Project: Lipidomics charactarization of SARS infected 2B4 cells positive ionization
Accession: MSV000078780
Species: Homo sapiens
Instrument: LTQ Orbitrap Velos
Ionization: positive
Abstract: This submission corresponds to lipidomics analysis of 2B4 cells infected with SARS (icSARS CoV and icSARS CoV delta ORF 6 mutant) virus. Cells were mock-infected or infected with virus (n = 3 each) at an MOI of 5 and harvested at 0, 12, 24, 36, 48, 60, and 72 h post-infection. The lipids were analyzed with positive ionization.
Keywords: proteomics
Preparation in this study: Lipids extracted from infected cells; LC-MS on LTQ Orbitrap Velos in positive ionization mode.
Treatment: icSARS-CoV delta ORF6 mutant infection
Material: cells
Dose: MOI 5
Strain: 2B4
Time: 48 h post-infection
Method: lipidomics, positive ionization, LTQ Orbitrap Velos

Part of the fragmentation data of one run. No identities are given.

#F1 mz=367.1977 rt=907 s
297.1115 = 1.00; 311.1529 = 0.03; 331.2061 = 0.76; 339.1735 = 0.06; 348.2821 = 0.24; 349.2582 = 0.32; 350.2501 = 0.07.

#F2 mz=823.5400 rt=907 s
235.0706 = 0.13; 247.1493 = 0.04; 279.0522 = 0.05; 291.1666 = 0.17; 335.2208 = 0.08; 681.3492 = 0.04; 763.5092 = 1.00; 805.7202 = 0.04; 806.5482 = 0.58; 807.5243 = 0.33.

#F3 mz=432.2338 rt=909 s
317.2326 = 0.41; 318.2083 = 0.14; 359.1280 = 0.05; 361.2310 = 0.60; 362.2536 = 0.23; 385.3946 = 0.06; 386.2467 = 0.05; 397.2303 = 0.06; 414.2233 = 0.11; 415.1834 = 1.00.

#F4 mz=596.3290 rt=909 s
184.0028 = 1.00.

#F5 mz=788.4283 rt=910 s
184.0044 = 0.18; 393.2218 = 0.04; 419.2090 = 0.08; 603.5688 = 0.26; 619.3359 = 0.04; 677.3876 = 0.35; 753.4215 = 1.00.

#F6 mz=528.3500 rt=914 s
385.2773 = 0.07; 386.2714 = 0.23; 387.2773 = 0.31; 485.3446 = 1.00; 509.2732 = 0.03; 510.3028 = 0.05.

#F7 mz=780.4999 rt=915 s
235.0378 = 0.22; 247.1476 = 0.07; 279.0828 = 0.09; 291.1823 = 0.27; 323.0898 = 0.06; 335.2160 = 0.13; 637.3257 = 0.07; 720.5148 = 0.35; 762.7866 = 0.06; 763.5089 = 1.00.

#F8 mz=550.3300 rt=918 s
265.1052 = 0.16; 409.3001 = 0.04; 506.3889 = 0.08; 507.2317 = 0.57; 515.3342 = 0.07; 532.2446 = 0.13; 533.3219 = 1.00; 541.5302 = 0.39.

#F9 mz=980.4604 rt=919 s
227.0497 = 0.14; 493.2453 = 1.00; 511.2106 = 0.27; 737.3315 = 0.08; 777.4215 = 0.78; 795.4160 = 0.53; 962.5809 = 0.07; 963.4595 = 0.13.

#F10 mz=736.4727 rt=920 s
235.0497 = 0.09; 279.0886 = 0.05; 291.1882 = 0.13; 335.2087 = 0.07; 593.3407 = 0.05; 675.5220 = 0.03; 676.5033 = 0.39; 718.5492 = 0.04; 719.4972 = 1.00.

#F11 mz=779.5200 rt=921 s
235.0596 = 0.18; 247.1657 = 0.06; 279.0583 = 0.07; 291.2057 = 0.22; 317.2256 = 0.04; 335.2506 = 0.10; 637.4279 = 0.05; 719.5012 = 1.00; 762.5085 = 0.87; 763.5038 = 0.43.

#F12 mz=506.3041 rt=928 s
265.1534 = 0.07; 407.1789 = 0.04; 408.2990 = 0.04; 488.5150 = 0.08; 489.3511 = 1.00.

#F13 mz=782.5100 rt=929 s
184.0195 = 0.10; 235.0305 = 0.15; 291.1588 = 0.13; 292.1760 = 0.10; 691.3512 = 0.12; 722.5094 = 0.10; 723.5199 = 0.55; 747.4923 = 0.11; 764.4830 = 0.27; 765.5015 = 1.00.

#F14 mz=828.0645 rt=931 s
339.9619 = 0.41; 454.0064 = 1.00; 628.5698 = 0.05; 811.0250 = 0.55.

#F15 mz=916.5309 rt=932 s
239.0471 = 0.09; 247.1378 = 0.12; 283.0307 = 0.44; 291.1849 = 0.46; 317.2509 = 0.08; 327.0336 = 0.16; 335.1952 = 0.26; 371.1036 = 0.07; 773.3560 = 0.10; 899.4931 = 1.00.

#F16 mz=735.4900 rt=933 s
235.0807 = 0.04; 291.2550 = 0.06; 675.4641 = 0.90; 718.4475 = 1.00; 719.4531 = 0.12.

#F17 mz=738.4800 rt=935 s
235.0659 = 0.17; 236.0742 = 0.09; 291.2028 = 0.18; 292.1931 = 0.17; 293.2059 = 0.09; 335.2385 = 0.08; 336.2452 = 0.08; 595.3248 = 0.09; 720.5040 = 0.17; 721.4894 = 1.00.

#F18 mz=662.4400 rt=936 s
205.0705 = 0.06; 291.2176 = 0.19; 335.2426 = 0.13; 491.3043 = 0.19; 550.3652 = 0.13; 551.3553 = 0.43; 617.4495 = 1.00; 618.4531 = 0.10; 644.5055 = 0.06; 645.4494 = 0.19.

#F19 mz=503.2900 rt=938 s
361.2957 = 0.24; 362.2728 = 1.00; 485.3582 = 0.42; 486.3466 = 0.48.

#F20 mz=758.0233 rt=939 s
145.9369 = 0.09; 159.8697 = 0.08; 184.0719 = 0.79; 194.1013 = 0.09; 243.0070 = 0.10; 303.1765 = 0.10; 340.0018 = 1.00; 491.0549 = 0.07; 562.2080 = 0.08; 579.1241 = 0.10.

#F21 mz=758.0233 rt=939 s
184.0273 = 0.48; 339.9863 = 1.00; 503.1525 = 0.06; 603.5192 = 0.05; 698.6058 = 0.05; 715.1813 = 0.04; 722.5247 = 0.04; 739.6804 = 0.08; 740.7342 = 0.26; 741.4379 = 0.14.

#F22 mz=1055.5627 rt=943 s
361.2044 = 0.24; 413.2267 = 0.42; 502.2805 = 0.64; 554.2542 = 1.00; 554.9272 = 0.04.

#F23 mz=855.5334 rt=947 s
296.1522 = 0.26; 471.2987 = 0.24; 484.3645 = 0.39; 528.3906 = 0.49; 572.4376 = 0.36; 616.4496 = 0.41; 704.5053 = 1.00; 721.4481 = 0.24; 764.5399 = 0.61; 838.4752 = 0.48.

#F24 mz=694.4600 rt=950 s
235.0568 = 0.13; 236.0646 = 0.09; 291.1968 = 0.13; 292.1814 = 0.15; 293.1717 = 0.09; 335.2134 = 0.07; 336.2319 = 0.08; 337.2192 = 0.07; 551.2972 = 0.10; 677.4742 = 1.00.

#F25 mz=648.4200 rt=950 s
235.0791 = 0.06; 279.1000 = 0.03; 291.2167 = 0.10; 335.2331 = 0.05; 505.2645 = 0.08; 587.4601 = 0.05; 588.4321 = 0.17; 630.5447 = 0.11; 631.4457 = 1.00; 632.0931 = 0.04.

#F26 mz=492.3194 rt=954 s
363.2262 = 0.10; 392.7758 = 0.13; 421.2973 = 0.22; 422.3084 = 0.14; 436.2208 = 0.14; 456.2965 = 0.07; 474.3322 = 0.18; 475.2849 = 1.00; 483.9125 = 0.37; 492.3180 = 0.11.

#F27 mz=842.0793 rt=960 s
339.9728 = 0.27; 468.0468 = 1.00; 486.0419 = 0.03; 825.0585 = 0.40.

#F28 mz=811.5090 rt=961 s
296.1496 = 0.38; 340.1928 = 0.30; 440.3087 = 0.30; 471.2939 = 0.25; 484.3607 = 0.54; 515.3374 = 0.28; 528.3679 = 0.39; 572.4131 = 0.44; 660.4869 = 1.00; 720.5023 = 0.56.

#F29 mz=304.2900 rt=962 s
74.0898 = 0.07; 91.0696 = 0.13; 122.0326 = 0.69; 212.1859 = 1.00; 212.7954 = 0.09; 242.1935 = 0.11; 256.2507 = 0.80; 285.2171 = 0.12; 286.2578 = 0.49; 287.1699 = 0.06.

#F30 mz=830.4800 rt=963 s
247.1540 = 0.15; 283.0155 = 0.26; 285.0190 = 0.42; 291.1885 = 0.65; 292.1968 = 0.20; 329.0697 = 0.14; 335.1981 = 0.34; 687.3356 = 0.17; 812.4971 = 0.69; 813.4889 = 1.00.

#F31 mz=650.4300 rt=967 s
235.0640 = 0.29; 236.0716 = 0.15; 279.0901 = 0.12; 291.1976 = 0.28; 292.2008 = 0.35; 335.2397 = 0.15; 336.2273 = 0.22; 506.2704 = 0.30; 632.4453 = 1.00; 633.4207 = 0.40.

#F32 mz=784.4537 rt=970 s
194.9873 = 0.11; 239.0231 = 0.11; 247.1631 = 0.19; 283.0447 = 0.66; 291.1877 = 0.69; 327.0578 = 0.25; 335.2323 = 0.38; 371.0859 = 0.10; 641.3196 = 0.28; 767.4213 = 1.00.

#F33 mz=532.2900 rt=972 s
270.2079 = 0.03; 389.3159 = 0.30; 390.2806 = 0.99; 391.2701 = 1.00; 486.3579 = 0.07.

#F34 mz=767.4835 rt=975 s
296.1754 = 0.48; 340.2192 = 0.34; 384.2578 = 0.28; 440.3363 = 0.53; 471.3331 = 0.41; 484.3605 = 0.42; 528.4006 = 0.58; 616.4543 = 1.00; 676.4811 = 0.55; 750.5405 = 0.30.

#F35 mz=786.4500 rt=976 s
184.0037 = 0.40; 283.0349 = 0.22; 285.0455 = 0.47; 291.2038 = 0.66; 292.2184 = 0.16; 329.0681 = 0.16; 335.2138 = 0.35; 643.3032 = 0.25; 768.5162 = 0.56; 769.4554 = 1.00.

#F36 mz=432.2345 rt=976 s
98.9832 = 0.06; 151.0709 = 0.04; 233.1483 = 0.04; 235.1653 = 0.04; 279.1903 = 0.11; 317.2415 = 0.16; 318.2460 = 0.06; 331.2212 = 0.05; 361.2679 = 1.00; 362.2707 = 0.35.

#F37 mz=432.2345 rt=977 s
288.2723 = 0.06; 317.2432 = 0.26; 318.2945 = 0.09; 320.9112 = 0.05; 361.2611 = 1.00; 362.2660 = 0.31; 397.2856 = 0.06; 414.2933 = 0.15; 415.2063 = 0.69; 415.8663 = 0.05.

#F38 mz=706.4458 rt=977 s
183.9969 = 0.12; 249.0987 = 0.04; 291.1860 = 0.08; 335.2110 = 0.05; 563.3973 = 0.03; 615.4384 = 0.04; 653.4616 = 0.03; 671.4071 = 0.48; 688.4111 = 0.07; 689.4324 = 1.00.

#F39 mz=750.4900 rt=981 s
249.0828 = 0.17; 291.1980 = 0.26; 335.2295 = 0.13; 364.2411 = 0.11; 475.2825 = 0.08; 515.3751 = 0.12; 607.3024 = 0.08; 715.4736 = 1.00; 732.7519 = 0.12; 733.4846 = 0.98.

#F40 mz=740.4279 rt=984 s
150.9419 = 0.12; 194.9645 = 0.11; 238.9903 = 0.11; 247.1379 = 0.15; 283.0347 = 0.58; 291.1785 = 0.71; 327.0501 = 0.22; 335.2111 = 0.38; 597.2641 = 0.38; 723.4201 = 1.00.

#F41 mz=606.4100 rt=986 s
235.0330 = 0.16; 236.0534 = 0.11; 291.1864 = 0.13; 292.1760 = 0.17; 293.1889 = 0.11; 336.2352 = 0.11; 462.2199 = 0.21; 463.2086 = 0.31; 588.3449 = 0.18; 589.3993 = 1.00.

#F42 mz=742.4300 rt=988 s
152.9444 = 0.14; 247.1420 = 0.15; 283.0359 = 0.12; 285.0260 = 0.45; 291.1724 = 0.65; 329.0532 = 0.15; 335.1951 = 0.31; 599.2719 = 0.34; 724.4349 = 0.23; 725.4010 = 1.00.

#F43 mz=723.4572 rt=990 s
296.1884 = 0.57; 340.2162 = 0.41; 427.3288 = 0.27; 440.3535 = 0.45; 471.3228 = 0.42; 484.3762 = 0.55; 515.4055 = 0.34; 572.4424 = 1.00; 632.4859 = 0.50; 706.4935 = 0.44.

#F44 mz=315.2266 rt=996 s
117.0534 = 0.52; 133.0522 = 0.57; 165.0593 = 0.63; 187.0771 = 0.64; 209.0558 = 0.92; 245.1271 = 0.95; 269.1579 = 0.29; 297.2136 = 1.00; 298.3238 = 0.35; 315.2270 = 0.97.

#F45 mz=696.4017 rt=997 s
150.9673 = 0.30; 194.9814 = 0.13; 238.9890 = 0.12; 247.1693 = 0.14; 283.0493 = 0.54; 291.1954 = 0.64; 327.0464 = 0.20; 335.2155 = 0.37; 553.2186 = 0.66; 679.3853 = 1.00.

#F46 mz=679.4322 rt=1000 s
296.1580 = 0.35; 340.1949 = 0.21; 427.2985 = 0.18; 440.3118 = 0.32; 471.3260 = 0.22; 515.3540 = 0.22; 528.3807 = 0.60; 531.3056 = 0.26; 588.4346 = 0.22; 662.4390 = 1.00.

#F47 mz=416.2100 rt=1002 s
119.0459 = 1.00; 120.0444 = 0.60; 127.0126 = 0.09; 131.0000 = 0.07; 133.0330 = 0.08; 278.0837 = 0.07; 295.0926 = 0.17; 296.1029 = 0.28; 398.2514 = 0.11; 399.2550 = 0.21.

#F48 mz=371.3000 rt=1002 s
227.0640 = 0.33; 228.0878 = 0.41; 315.1464 = 0.03; 353.3607 = 0.15; 354.2253 = 1.00; 355.0423 = 0.06.

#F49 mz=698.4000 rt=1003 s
121.0638 = 0.13; 133.0849 = 0.04; 147.0790 = 0.08; 151.0143 = 0.22; 152.0176 = 0.05; 153.0113 = 1.00; 165.0895 = 0.14; 197.0368 = 0.06; 247.2035 = 0.21; 291.2294 = 0.29.

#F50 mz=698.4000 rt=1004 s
152.9229 = 0.26; 196.9673 = 0.07; 209.0487 = 0.07; 247.1582 = 0.09; 285.0083 = 0.40; 291.1692 = 0.54; 329.0531 = 0.14; 335.1899 = 0.30; 555.2160 = 0.51; 681.3677 = 1.00.

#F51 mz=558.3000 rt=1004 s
91.0536 = 0.05; 93.0692 = 0.05; 95.0848 = 0.05; 103.0380 = 0.04; 119.0848 = 0.05; 131.0842 = 0.04; 133.0849 = 0.05; 415.2800 = 0.17; 416.2837 = 0.17; 417.2871 = 1.00.

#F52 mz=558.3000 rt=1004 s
415.2904 = 0.18; 416.2977 = 0.17; 417.2985 = 1.00; 541.4261 = 0.13.

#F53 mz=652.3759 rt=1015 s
150.9650 = 0.35; 209.0532 = 0.15; 259.1400 = 0.12; 283.0524 = 0.42; 291.1982 = 0.47; 327.0974 = 0.18; 335.2240 = 0.31; 509.2454 = 1.00; 634.4707 = 0.16; 635.3842 = 0.80.

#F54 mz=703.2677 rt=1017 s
184.0018 = 0.15; 235.0290 = 0.26; 365.2606 = 0.08; 383.0948 = 0.25; 469.1980 = 0.23; 503.2836 = 0.12; 504.3711 = 0.13; 617.2194 = 1.00; 685.4150 = 0.22; 686.5234 = 0.27.

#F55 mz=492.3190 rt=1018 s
184.0716 = 1.00; 303.2252 = 0.43; 339.2039 = 0.39; 340.2057 = 0.46; 380.1683 = 0.57; 385.3036 = 0.62; 386.3077 = 0.81; 421.3203 = 0.68; 422.2846 = 0.96; 436.2283 = 0.60.

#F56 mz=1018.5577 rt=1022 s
493.3401 = 0.16; 628.5732 = 0.33; 777.4276 = 0.46; 809.9277 = 0.24; 828.7021 = 0.23; 833.4630 = 0.33; 928.8327 = 0.19; 983.5773 = 0.14; 1000.4678 = 0.37; 1001.6103 = 1.00.

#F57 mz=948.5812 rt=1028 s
273.0930 = 0.07; 313.1924 = 0.12; 473.2643 = 0.17; 513.3253 = 0.23; 601.2743 = 0.06; 673.3698 = 0.17; 713.4377 = 0.23; 801.4206 = 0.05; 913.5485 = 1.00; 931.4814 = 0.13.

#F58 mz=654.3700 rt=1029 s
152.9520 = 0.35; 209.0550 = 0.19; 285.0470 = 0.48; 291.1890 = 0.57; 329.0674 = 0.20; 335.2365 = 0.40; 510.2263 = 0.34; 511.2229 = 1.00; 636.3541 = 0.40; 637.3738 = 0.93.

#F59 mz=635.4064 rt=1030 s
296.1913 = 0.51; 340.2219 = 0.44; 427.3150 = 0.31; 441.3339 = 0.37; 471.3229 = 0.74; 484.3581 = 1.00; 544.4057 = 0.34; 559.3477 = 0.33; 617.4359 = 0.42; 618.4177 = 0.60.

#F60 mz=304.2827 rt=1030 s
91.0536 = 0.02; 118.0854 = 0.01; 122.0802 = 0.12; 212.2354 = 0.05; 256.2614 = 0.13; 286.2716 = 0.02; 304.2791 = 1.00.
